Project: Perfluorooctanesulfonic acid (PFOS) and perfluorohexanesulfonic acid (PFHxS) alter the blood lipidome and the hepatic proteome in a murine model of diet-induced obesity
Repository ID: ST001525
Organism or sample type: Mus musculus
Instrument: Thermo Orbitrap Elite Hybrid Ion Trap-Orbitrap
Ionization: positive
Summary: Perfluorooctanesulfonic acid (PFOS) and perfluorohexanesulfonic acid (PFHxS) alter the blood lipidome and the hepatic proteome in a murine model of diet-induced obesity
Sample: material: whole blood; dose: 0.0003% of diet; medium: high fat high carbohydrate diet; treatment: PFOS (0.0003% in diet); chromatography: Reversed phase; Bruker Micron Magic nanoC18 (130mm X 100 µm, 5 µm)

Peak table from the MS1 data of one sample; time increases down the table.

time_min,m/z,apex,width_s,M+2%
30.87,708.424,9.4e2,22,-
30.89,815.214,4.5e3,8,-
30.89,373.220,3.1e3,30,-
30.98,751.439,1.6e3,12,-
31.00,356.073,2.4e3,13,-
31.05,427.194,1.1e3,41,-
31.10,433.161,1.8e3,14,-
31.10,455.142,9.0e2,17,-
31.10,620.371,9.0e2,51,-
31.14,596.356,1.4e3,89,-
31.14,450.873,1.2e3,23,-
31.20,441.072,1.1e4,20,-
31.20,481.064,7.1e3,20,-
31.20,459.082,4.8e3,20,-
31.24,476.109,1.7e3,21,-
31.27,758.460,8.8e2,38,-
31.30,597.856,1.0e3,35,-
31.38,619.869,1.0e3,68,-
31.38,369.122,8.8e2,91,-
31.41,445.277,1.2e3,29,-
31.43,507.084,1.4e3,133,-
31.43,680.897,9.2e2,32,-
31.46,700.934,9.8e2,19,-
31.48,550.217,1.4e3,126,-
31.48,375.249,9.8e2,13,-
31.48,813.521,9.6e2,32,-
31.51,447.123,3.3e3,87,-
31.51,419.316,9.3e2,120,-
31.51,688.926,8.7e2,22,-
31.51,557.163,8.7e2,10,-
31.53,432.072,1.6e3,19,-
31.56,414.061,1.1e4,18,-
31.56,454.053,2.5e3,16,-
31.56,507.101,1.2e3,193,-
31.56,630.861,1.0e3,16,-
31.59,559.131,9.9e3,13,-
31.59,850.251,5.7e3,10,48
31.59,816.214,2.7e3,12,-
31.59,376.202,1.3e3,25,-
31.62,815.214,3.1e3,13,-
